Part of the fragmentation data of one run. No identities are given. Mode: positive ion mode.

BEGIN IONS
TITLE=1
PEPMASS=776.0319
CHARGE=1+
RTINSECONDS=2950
760.801 22
719.468 21
718.966 48
609.143 30
587.997 17
581.974 57
567.028 21
555.813 12
554.784 18
550.078 52
545.793 32
530.155 14
528.694 13
524.696 16
523.070 15
518.889 13
517.813 40
517.014 25
516.542 13
513.917 100
512.874 59
500.861 15
499.435 21
487.691 15
486.879 37
471.853 31
470.652 19
444.763 31
444.226 35
429.698 44
428.712 20
427.760 14
387.994 20
386.733 36
356.875 13
88.018 54
END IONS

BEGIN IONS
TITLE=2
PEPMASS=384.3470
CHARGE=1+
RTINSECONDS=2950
358.986 3
358.064 2
356.962 100
349.339 3
338.324 21
323.940 6
321.293 7
303.133 4
267.230 3
251.098 6
226.213 3
212.974 3
208.131 2
204.932 3
199.210 4
198.000 11
196.907 7
184.190 2
155.155 5
148.075 3
143.074 8
129.132 3
117.062 10
111.096 7
102.131 16
101.040 4
96.967 9
95.118 7
85.048 7
84.005 4
83.032 4
81.039 6
71.060 7
68.980 3
58.918 35
56.998 17
END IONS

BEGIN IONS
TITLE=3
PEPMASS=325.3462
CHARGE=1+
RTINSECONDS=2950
307.177 23
290.106 7
269.084 11
265.105 22
251.275 12
247.022 16
239.232 8
237.826 9
237.080 9
229.044 9
222.965 10
219.231 7
217.888 7
209.221 15
208.892 8
203.178 8
195.016 9
181.952 7
171.157 8
134.900 6
125.003 8
123.156 9
121.046 12
114.962 10
111.071 28
109.032 23
107.030 8
102.018 9
95.070 19
90.951 13
87.923 14
83.010 64
80.931 7
71.105 35
56.976 100
54.938 9
END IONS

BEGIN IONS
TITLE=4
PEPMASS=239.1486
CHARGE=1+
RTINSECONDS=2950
237.104 100
220.246 11
219.887 14
219.199 10
211.044 8
209.207 11
195.028 15
191.089 18
180.935 23
179.037 9
177.148 10
173.045 10
160.983 15
148.875 16
145.074 13
135.171 19
133.018 9
123.046 14
121.120 23
117.153 9
111.115 9
108.967 17
107.118 20
105.138 18
102.983 15
97.056 11
95.097 21
85.023 10
83.100 17
81.030 12
68.962 21
66.969 12
58.892 43
56.993 41
54.917 10
40.912 9
END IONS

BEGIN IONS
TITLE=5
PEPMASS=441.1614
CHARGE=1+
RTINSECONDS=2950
423.247 6
398.972 4
395.199 2
381.251 7
371.082 8
370.665 11
356.909 15
354.925 5
352.343 17
351.952 23
277.135 3
265.158 3
181.132 3
159.032 3
120.916 3
102.019 11
99.080 100
94.986 2
88.050 5
68.991 3
57.047 3
END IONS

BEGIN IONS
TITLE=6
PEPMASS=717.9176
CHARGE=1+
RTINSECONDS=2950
657.857 15
607.997 75
580.943 28
579.809 21
566.798 15
565.923 45
553.087 26
545.034 18
538.841 15
524.263 19
523.749 99
521.988 21
516.866 22
512.989 98
511.984 16
510.950 15
495.804 71
485.985 31
484.832 32
470.970 60
470.650 19
469.763 26
443.975 16
442.835 27
428.849 100
427.851 20
426.695 21
402.182 15
401.771 21
400.873 34
399.682 17
386.776 92
384.818 58
358.858 42
356.887 29
184.036 31
END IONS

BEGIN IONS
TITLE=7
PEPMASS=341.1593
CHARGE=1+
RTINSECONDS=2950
325.038 43
285.170 5
269.052 3
183.009 2
125.003 3
109.068 4
98.968 55
97.081 4
95.120 4
91.047 93
85.104 4
80.969 5
74.948 5
72.982 100
71.014 8
57.021 10
END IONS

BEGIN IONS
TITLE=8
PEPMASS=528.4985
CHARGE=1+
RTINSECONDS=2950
511.232 5
405.663 3
184.105 25
104.112 18
103.130 26
102.135 100
88.098 2
END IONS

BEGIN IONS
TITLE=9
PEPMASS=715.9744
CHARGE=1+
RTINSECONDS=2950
657.085 17
606.932 78
592.928 27
579.903 95
565.833 32
564.774 34
543.883 49
537.988 22
536.909 14
527.726 16
522.801 46
516.179 26
515.826 32
514.624 20
511.998 100
510.891 26
494.832 15
484.856 44
483.797 18
469.944 79
468.821 27
455.919 21
443.993 14
443.090 15
442.681 32
441.849 31
427.775 100
426.731 27
401.775 24
400.680 46
399.123 15
385.950 32
383.707 14
357.807 30
357.443 22
356.700 14
END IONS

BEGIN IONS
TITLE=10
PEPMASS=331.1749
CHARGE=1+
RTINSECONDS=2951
313.367 14
312.972 5
289.146 4
285.749 3
285.039 2
271.009 35
268.844 2
246.203 3
241.065 3
228.960 28
223.991 5
202.982 3
195.117 3
176.902 8
175.069 2
161.152 5
149.156 5
137.140 3
123.079 5
117.132 5
111.015 4
108.039 8
100.949 6
98.989 100
96.996 4
95.063 4
92.049 7
90.979 10
86.096 3
85.107 10
83.037 7
80.951 9
72.904 4
71.028 10
68.942 3
56.991 12
END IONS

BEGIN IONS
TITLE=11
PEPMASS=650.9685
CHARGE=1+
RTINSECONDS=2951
632.281 19
605.338 16
603.668 16
590.059 24
582.001 34
550.128 100
541.106 10
529.811 23
523.802 9
523.047 22
522.736 25
511.890 10
508.734 8
507.839 64
498.847 13
496.076 10
483.791 21
480.781 49
466.128 29
465.662 40
456.884 19
442.314 15
438.654 19
423.957 63
415.002 22
414.294 16
399.710 19
398.679 9
397.842 18
388.810 9
382.760 9
381.844 21
372.703 10
355.397 12
353.758 17
183.120 14
END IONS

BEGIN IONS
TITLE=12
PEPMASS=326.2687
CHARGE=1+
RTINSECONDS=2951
308.103 4
284.037 8
270.274 2
266.150 3
251.893 2
248.210 3
241.975 100
224.241 3
223.897 2
209.804 3
193.902 2
185.155 5
183.124 12
182.159 3
175.179 3
165.156 8
150.864 2
143.142 2
142.169 2
133.042 2
126.070 4
125.152 2
121.152 12
117.064 12
100.977 2
95.053 5
89.038 8
85.982 3
71.011 9
69.049 4
58.907 38
56.936 18
END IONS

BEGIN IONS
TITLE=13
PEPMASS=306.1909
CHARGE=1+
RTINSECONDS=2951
306.194 49
288.998 3
288.229 7
263.922 3
250.024 2
245.953 7
244.119 3
241.928 3
227.218 6
220.937 3
218.071 3
200.165 3
193.985 4
173.807 5
173.004 3
171.034 2
166.150 4
164.943 5
145.110 3
141.020 4
124.066 5
119.942 5
113.103 13
99.093 100
94.947 3
88.047 65
86.956 2
84.071 3
72.961 10
70.950 12
69.006 5
58.908 7
END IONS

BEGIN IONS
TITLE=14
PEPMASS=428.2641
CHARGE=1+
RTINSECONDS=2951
204.099 64
203.044 100
186.035 15
185.130 24
167.155 3
157.067 4
149.084 3
140.109 19
139.021 27
122.154 5
121.058 13
111.123 3
96.937 3
81.039 5
74.018 3
72.039 5
71.076 20
69.017 3
57.982 2
56.976 13
END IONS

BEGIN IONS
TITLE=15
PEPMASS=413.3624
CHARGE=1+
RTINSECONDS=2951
396.214 11
385.698 18
385.273 7
371.934 7
357.781 75
355.859 12
354.744 10
325.272 13
301.131 11
295.261 7
291.193 6
282.879 6
280.222 5
269.167 5
244.976 5
193.111 6
189.178 12
185.010 6
181.048 6
171.207 7
155.133 5
152.959 5
147.052 8
129.020 20
125.039 14
114.999 9
111.009 31
102.129 100
101.097 14
94.987 8
85.082 27
74.042 12
71.042 43
68.998 12
58.894 6
57.043 35
END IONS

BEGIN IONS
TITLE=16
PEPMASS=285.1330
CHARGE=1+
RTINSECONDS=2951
270.922 22
268.906 100
267.008 11
243.231 13
227.132 8
225.079 11
222.837 13
201.205 10
196.907 13
185.109 10
168.925 8
161.119 8
158.974 16
145.036 9
144.122 65
143.108 54
142.095 68
137.128 12
135.081 7
124.961 9
124.120 9
117.047 8
112.991 8
109.016 16
107.115 7
103.087 7
98.962 77
97.037 14
89.107 31
88.072 36
84.061 15
81.052 15
71.053 37
69.077 16
62.897 12
57.037 55
END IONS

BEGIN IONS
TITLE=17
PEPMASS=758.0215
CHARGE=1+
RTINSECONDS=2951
585.113 5
552.945 12
552.474 3
538.029 3
526.814 6
525.846 7
510.850 6
503.180 8
475.048 3
469.092 3
468.748 9
441.899 4
429.119 13
426.737 4
414.949 16
400.667 4
399.982 4
392.656 3
384.746 13
358.933 18
356.881 9
355.140 7
344.968 7
299.055 28
298.705 3
285.221 5
282.998 3
280.970 5
239.211 4
225.023 6
221.168 8
184.021 100
166.911 10
149.005 5
90.872 4
72.946 4
END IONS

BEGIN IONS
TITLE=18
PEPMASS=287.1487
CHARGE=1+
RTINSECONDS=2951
270.862 27
269.007 27
245.058 9
225.134 8
213.037 13
204.999 9
199.253 7
191.029 7
189.147 8
174.942 14
171.135 10
163.099 10
160.945 23
154.870 9
150.827 8
148.982 8
144.889 7
124.927 14
123.090 11
121.069 10
118.940 7
117.053 9
111.079 50
109.012 10
104.975 15
99.019 100
97.110 10
95.067 27
81.051 20
72.913 8
71.034 12
69.019 30
65.028 8
60.059 7
57.046 18
54.901 15
END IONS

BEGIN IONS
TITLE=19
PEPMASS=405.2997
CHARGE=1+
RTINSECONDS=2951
387.166 15
363.083 32
359.412 21
359.096 14
345.067 17
316.221 18
314.058 14
302.066 47
301.184 50
299.032 23
297.966 98
297.024 43
283.922 18
257.044 17
241.932 49
241.156 52
240.146 42
228.071 41
227.024 92
226.064 54
225.002 47
224.012 37
223.145 50
202.197 14
177.143 15
149.040 100
123.131 24
99.998 22
98.928 14
91.046 32
85.113 31
75.050 14
74.036 15
72.889 34
71.007 98
56.980 64
END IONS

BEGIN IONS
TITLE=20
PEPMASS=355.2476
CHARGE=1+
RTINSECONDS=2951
295.110 3
285.065 100
277.118 3
268.917 16
267.112 9
249.193 9
221.054 3
165.155 3
160.928 2
150.983 2
137.004 3
133.082 2
113.040 2
95.115 6
91.086 65
85.069 3
74.996 3
72.944 71
70.999 3
57.021 12
END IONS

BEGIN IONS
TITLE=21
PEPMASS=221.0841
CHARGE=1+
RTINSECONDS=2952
209.072 10
180.008 2
176.987 5
163.100 2
153.052 3
149.087 100
145.021 2
125.085 3
121.067 3
111.112 3
109.095 3
107.042 4
104.970 2
95.096 3
92.997 8
92.008 2
91.055 23
89.058 4
74.996 8
74.080 3
73.004 24
69.041 3
56.942 4
END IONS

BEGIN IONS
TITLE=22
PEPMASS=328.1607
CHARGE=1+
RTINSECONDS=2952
310.234 3
243.203 2
238.982 100
234.034 2
233.098 4
230.080 3
227.021 6
225.181 32
221.002 79
215.032 2
173.185 2
171.012 2
154.050 3
153.016 2
102.081 6
99.027 13
91.015 9
72.993 6
57.058 6
END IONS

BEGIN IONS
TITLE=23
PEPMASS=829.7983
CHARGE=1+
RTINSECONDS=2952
811.664 3
646.448 3
571.041 3
570.593 100
523.467 38
272.320 6
184.081 18
108.992 4
95.026 3
85.016 3
83.070 5
END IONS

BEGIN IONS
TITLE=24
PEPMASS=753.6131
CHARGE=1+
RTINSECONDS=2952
570.420 4
186.032 12
185.065 27
183.989 100
END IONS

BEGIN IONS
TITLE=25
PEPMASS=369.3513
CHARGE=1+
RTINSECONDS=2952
357.716 24
355.765 3
355.052 22
301.053 12
298.992 9
285.041 59
281.059 2
268.936 10
169.106 4
167.055 9
150.973 6
150.047 3
148.995 11
147.015 43
129.111 100
111.034 75
101.004 44
91.060 35
82.994 4
72.981 34
71.084 23
56.983 17
54.910 5
END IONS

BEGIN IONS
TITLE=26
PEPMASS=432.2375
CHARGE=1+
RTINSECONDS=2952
426.220 3
414.690 3
414.138 6
385.467 2
371.991 4
362.262 9
361.850 12
360.978 8
360.128 2
345.799 3
343.860 2
281.139 5
271.159 3
202.996 2
177.089 6
168.102 4
150.912 2
149.836 2
147.078 4
135.004 38
133.919 3
133.046 9
130.058 4
128.854 3
119.092 100
101.950 7
99.034 8
88.063 2
81.061 6
74.032 9
72.952 5
END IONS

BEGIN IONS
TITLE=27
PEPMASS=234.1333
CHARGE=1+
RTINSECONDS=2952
217.144 7
179.073 100
174.058 2
163.112 2
146.903 3
135.069 3
123.018 8
119.082 2
118.069 4
109.060 4
107.022 2
101.013 3
95.086 6
82.999 2
57.023 99
END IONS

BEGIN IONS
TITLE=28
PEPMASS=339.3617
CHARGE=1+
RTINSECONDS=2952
322.398 51
304.332 42
283.203 31
255.185 13
252.146 12
164.129 11
163.098 12
156.963 16
149.105 16
143.061 10
142.120 11
136.034 14
135.020 23
128.156 15
125.095 23
123.061 24
121.072 36
114.081 28
112.007 16
111.089 43
109.088 29
100.020 21
98.122 39
97.129 64
96.078 13
95.105 40
84.088 19
83.001 70
81.999 16
80.997 41
71.083 40
69.962 18
68.964 88
57.989 11
56.990 100
54.992 38
END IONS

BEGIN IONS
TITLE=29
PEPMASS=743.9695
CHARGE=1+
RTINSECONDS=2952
701.776 7
620.838 100
620.044 6
619.603 6
578.769 12
561.763 8
543.762 5
538.963 100
538.487 4
537.881 5
525.872 19
514.919 9
512.860 5
512.103 38
511.711 38
510.065 7
500.776 6
498.891 8
497.312 5
496.898 43
483.801 13
469.738 27
469.191 6
468.764 10
454.747 45
441.873 8
440.882 4
427.699 34
426.790 14
412.814 24
412.452 6
400.752 10
399.837 11
384.952 15
356.414 9
183.952 5
END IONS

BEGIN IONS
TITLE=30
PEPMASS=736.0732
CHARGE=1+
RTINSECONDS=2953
663.482 10
658.087 21
657.705 24
651.776 7
630.098 13
620.903 7
618.885 8
612.061 7
584.109 28
583.745 20
577.034 7
570.020 8
559.818 9
551.882 47
539.114 16
525.280 12
524.935 26
512.738 8
511.775 11
509.974 28
482.880 12
469.867 13
468.472 23
467.838 42
462.714 9
440.872 12
426.066 18
425.651 6
391.763 10
385.180 11
383.758 19
317.030 14
285.229 11
102.962 13
88.100 36
74.095 100
END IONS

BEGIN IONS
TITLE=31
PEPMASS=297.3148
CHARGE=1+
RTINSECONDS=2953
282.981 17
281.228 3
280.855 6
265.284 3
255.084 3
251.065 5
237.088 4
229.276 5
228.922 11
227.919 3
227.071 100
226.152 11
225.844 5
225.044 45
210.914 3
187.060 3
171.101 3
139.061 4
133.079 7
123.089 4
111.041 10
109.027 5
107.041 4
97.040 14
95.130 7
93.092 6
91.089 24
83.089 12
80.990 21
74.914 7
73.897 5
73.019 29
70.994 10
59.025 3
56.972 27
54.894 31
END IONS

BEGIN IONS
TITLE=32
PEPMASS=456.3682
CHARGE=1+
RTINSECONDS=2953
438.169 3
400.971 4
395.910 2
386.386 6
375.726 2
358.994 7
356.964 4
356.258 5
347.290 3
334.935 3
307.033 2
304.961 2
285.150 2
259.946 2
231.068 8
227.064 4
215.206 2
202.044 7
189.240 2
185.946 2
112.916 5
109.096 2
102.130 100
101.126 3
86.097 3
84.965 5
80.955 2
74.097 12
59.025 5
END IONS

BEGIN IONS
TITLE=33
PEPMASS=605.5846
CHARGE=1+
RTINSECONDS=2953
571.583 6
570.637 100
540.988 6
521.924 6
514.957 8
457.881 9
444.674 5
430.983 6
429.467 11
375.209 8
354.235 7
346.340 82
345.267 5
334.936 11
333.215 6
299.991 8
299.192 98
283.698 5
267.202 9
265.295 23
264.288 15
247.294 13
179.063 7
177.129 6
163.176 5
150.973 10
137.038 16
123.012 33
121.991 7
121.097 15
110.987 12
109.077 31
95.098 31
81.036 40
69.022 16
67.072 16
END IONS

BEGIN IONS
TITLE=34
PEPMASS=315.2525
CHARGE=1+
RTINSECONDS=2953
308.791 17
281.014 19
273.202 13
260.165 42
229.866 12
227.071 85
225.938 40
225.096 38
216.035 63
204.117 45
203.774 14
203.216 44
185.986 21
176.142 17
174.958 16
158.871 22
150.927 13
149.091 21
139.911 18
139.021 29
132.108 12
123.098 20
122.062 18
120.841 16
107.068 12
102.138 50
99.051 18
94.953 12
92.083 31
91.028 31
88.097 59
85.093 30
80.986 64
70.930 21
56.914 74
54.903 100
END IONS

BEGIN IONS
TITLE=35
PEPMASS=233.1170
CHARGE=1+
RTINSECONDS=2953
218.956 11
216.937 12
215.119 52
204.899 8
197.248 10
196.886 8
191.152 27
187.154 10
186.812 8
177.916 11
177.182 36
176.872 31
175.035 11
172.906 7
169.871 9
167.960 9
162.965 21
161.806 7
151.024 9
149.042 31
147.162 7
145.034 28
135.143 24
131.056 7
120.951 17
115.002 15
109.126 20
107.073 17
105.009 18
97.062 7
84.965 8
83.051 17
81.078 13
69.054 16
58.923 56
56.964 100
END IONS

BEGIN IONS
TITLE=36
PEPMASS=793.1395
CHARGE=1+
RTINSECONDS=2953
751.090 5
715.929 7
713.632 4
701.408 16
699.403 4
699.076 5
666.699 4
663.142 4
660.813 5
635.360 5
591.488 7
587.878 6
582.297 5
581.862 9
566.346 4
563.098 4
557.056 5
552.908 6
551.773 7
550.161 8
547.337 9
545.103 4
543.972 4
512.990 4
510.029 5
424.064 7
414.819 4
402.212 5
394.718 4
324.232 9
304.031 4
294.859 3
246.052 4
228.937 5
102.134 100
86.082 6
END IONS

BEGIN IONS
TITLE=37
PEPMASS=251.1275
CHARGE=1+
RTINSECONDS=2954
233.046 14
209.054 3
205.186 2
195.180 3
193.114 3
191.112 5
175.119 4
173.086 2
168.957 3
163.148 3
153.055 7
148.963 25
135.161 3
133.106 3
121.098 2
120.074 10
117.023 2
109.100 3
104.922 3
98.962 30
97.109 2
95.032 15
70.901 2
58.924 100
56.961 13
END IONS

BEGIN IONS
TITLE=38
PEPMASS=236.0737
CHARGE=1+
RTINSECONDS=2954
221.098 5
219.026 100
218.011 5
193.924 8
193.143 6
190.178 9
180.153 61
179.144 35
176.128 4
161.809 6
159.133 15
158.804 3
140.909 67
137.048 8
124.002 4
122.932 5
119.865 8
115.946 3
115.029 5
109.068 14
107.029 14
105.094 23
103.976 12
102.006 30
101.136 7
100.093 8
98.086 4
94.986 39
88.931 7
86.930 9
82.870 4
77.058 8
58.907 11
57.890 37
57.001 96
55.934 23
END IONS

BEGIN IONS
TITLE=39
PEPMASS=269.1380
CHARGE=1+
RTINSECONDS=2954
253.171 3
252.274 6
228.033 8
217.034 4
216.239 3
214.034 6
196.184 8
171.009 5
167.980 11
166.950 4
158.051 16
150.898 5
147.125 5
138.078 4
136.055 4
135.093 9
123.070 4
108.894 4
107.133 5
103.104 9
101.118 5
99.987 58
98.972 100
97.988 4
97.095 7
96.092 5
94.982 4
88.101 6
85.020 5
83.036 5
81.046 13
70.972 19
69.053 7
57.022 33
56.009 11
55.047 48
END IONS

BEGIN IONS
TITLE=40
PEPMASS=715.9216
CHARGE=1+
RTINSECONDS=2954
698.354 7
605.978 28
591.924 29
583.032 6
578.868 40
564.684 12
563.989 15
542.939 53
536.846 8
526.830 6
522.792 6
522.042 11
521.717 14
515.771 8
515.023 16
510.989 100
496.738 7
495.688 11
483.859 32
472.773 13
469.486 6
468.882 59
442.774 8
441.877 48
440.761 17
427.356 8
426.779 83
426.010 9
423.786 7
400.827 11
400.401 10
399.870 19
398.739 8
384.748 92
356.952 27
123.058 6
END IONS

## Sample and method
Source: Homo sapiens
Instrument: Orbitrap Eclipse
Run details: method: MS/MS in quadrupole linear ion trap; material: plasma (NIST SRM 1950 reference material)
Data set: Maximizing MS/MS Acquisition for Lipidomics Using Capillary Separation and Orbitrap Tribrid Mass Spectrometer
